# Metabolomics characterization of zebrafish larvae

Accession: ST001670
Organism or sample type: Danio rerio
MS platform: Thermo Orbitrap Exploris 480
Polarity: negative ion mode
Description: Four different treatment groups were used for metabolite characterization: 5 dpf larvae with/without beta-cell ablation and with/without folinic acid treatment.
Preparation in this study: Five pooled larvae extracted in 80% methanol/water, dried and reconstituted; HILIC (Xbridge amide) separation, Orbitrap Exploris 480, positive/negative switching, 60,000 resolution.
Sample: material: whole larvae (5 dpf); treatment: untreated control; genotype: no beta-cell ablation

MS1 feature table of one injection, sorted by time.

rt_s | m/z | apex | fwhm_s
421 | 154.058 | 1.9e5 | 7
421 | 201.125 | 1.7e5 | 13
421 | 103.004 | 1.6e5 | 13
421 | 422.118 | 1.4e5 | 8
421 | 182.085 | 1.4e5 | 11
421 | 347.079 | 9.4e4 | 5
421 | 151.061 | 7.1e4 | 5
422 | 265.123 | 3.4e5 | 5
422 | 139.043 | 1.2e5 | 8
422 | 203.076 | 1.0e5 | 7
422 | 102.056 | 6.5e4 | 3
423 | 339.093 | 2.2e5 | 9
423 | 103.015 | 1.8e5 | 63
423 | 111.020 | 8.7e4 | 22
423 | 327.156 | 1.6e5 | 4
423 | 407.119 | 1.4e5 | 9
423 | 371.084 | 1.2e5 | 4
425 | 178.051 | 2.5e5 | 7
425 | 414.109 | 1.8e5 | 7
425 | 131.035 | 1.1e5 | 3
425 | 75.009 | 2.1e5 | 17
425 | 399.129 | 1.9e5 | 4
425 | 298.093 | 1.9e5 | 8
425 | 109.030 | 1.1e5 | 4
426 | 262.070 | 2.9e5 | 5
426 | 478.220 | 2.5e5 | 3
426 | 248.054 | 2.4e5 | 5
426 | 115.040 | 2.0e5 | 36
426 | 282.005 | 1.8e5 | 5
426 | 145.051 | 1.4e5 | 15
426 | 112.052 | 1.2e5 | 4
426 | 192.051 | 1.0e5 | 9
426 | 143.035 | 9.3e4 | 17
426 | 235.046 | 9.0e4 | 8
426 | 125.024 | 8.6e4 | 7
426 | 166.995 | 8.3e4 | 14
426 | 208.077 | 7.8e4 | 3
427 | 196.057 | 2.8e5 | 6
427 | 153.019 | 2.6e5 | 5
427 | 255.113 | 2.1e5 | 4
427 | 318.101 | 1.6e5 | 4
427 | 406.112 | 1.3e5 | 6
427 | 643.089 | 1.0e5 | 21
427 | 258.146 | 7.6e4 | 10
427 | 209.080 | 5.7e5 | 4
427 | 181.064 | 5.4e5 | 5
427 | 201.040 | 4.4e5 | 13
427 | 403.556 | 4.2e5 | 3
427 | 333.077 | 4.0e5 | 8
427 | 208.061 | 3.9e5 | 5
427 | 217.003 | 3.8e5 | 29
427 | 155.035 | 3.7e5 | 8
427 | 178.066 | 3.6e5 | 3
427 | 188.033 | 3.4e5 | 7
427 | 295.998 | 3.3e5 | 3
427 | 293.114 | 3.3e5 | 9
427 | 275.089 | 3.3e5 | 7
427 | 434.171 | 3.2e5 | 3
427 | 332.125 | 2.6e5 | 3
427 | 190.094 | 2.5e5 | 5
427 | 187.025 | 2.2e5 | 13
427 | 449.076 | 2.0e5 | 5
427 | 343.069 | 1.8e5 | 3
427 | 838.174 | 1.6e5 | 4
427 | 358.198 | 1.4e5 | 3
427 | 302.982 | 1.2e5 | 7
427 | 342.167 | 1.1e5 | 11
427 | 93.035 | 1.1e5 | 5
427 | 140.012 | 1.1e5 | 5
427 | 382.115 | 1.1e5 | 7
427 | 233.030 | 1.1e5 | 5
427 | 173.046 | 1.1e5 | 7
427 | 209.030 | 7.9e4 | 5
428 | 271.004 | 5.7e5 | 5
428 | 327.063 | 3.8e5 | 3
428 | 245.078 | 2.7e5 | 4
428 | 87.009 | 2.3e5 | 22
428 | 127.040 | 2.1e5 | 9
428 | 417.080 | 1.9e5 | 5
428 | 239.087 | 1.3e5 | 6
428 | 423.108 | 1.3e5 | 3
428 | 330.167 | 1.2e5 | 8
428 | 119.050 | 1.2e5 | 5
428 | 95.014 | 1.1e5 | 9
428 | 249.059 | 9.9e4 | 7
429 | 279.099 | 3.1e5 | 5
429 | 195.074 | 1.6e5 | 3
429 | 117.019 | 1.3e5 | 6
429 | 223.072 | 9.5e4 | 4
429 | 328.071 | 6.2e5 | 5
429 | 794.157 | 3.7e5 | 5
429 | 499.051 | 2.3e5 | 5
429 | 395.071 | 1.4e5 | 5
429 | 205.035 | 1.1e5 | 13
430 | 395.572 | 5.8e5 | 5
430 | 382.550 | 1.7e5 | 4
430 | 360.130 | 1.1e5 | 5
430 | 71.014 | 8.8e4 | 9
431 | 175.038 | 3.5e5 | 4
431 | 181.058 | 3.3e5 | 5
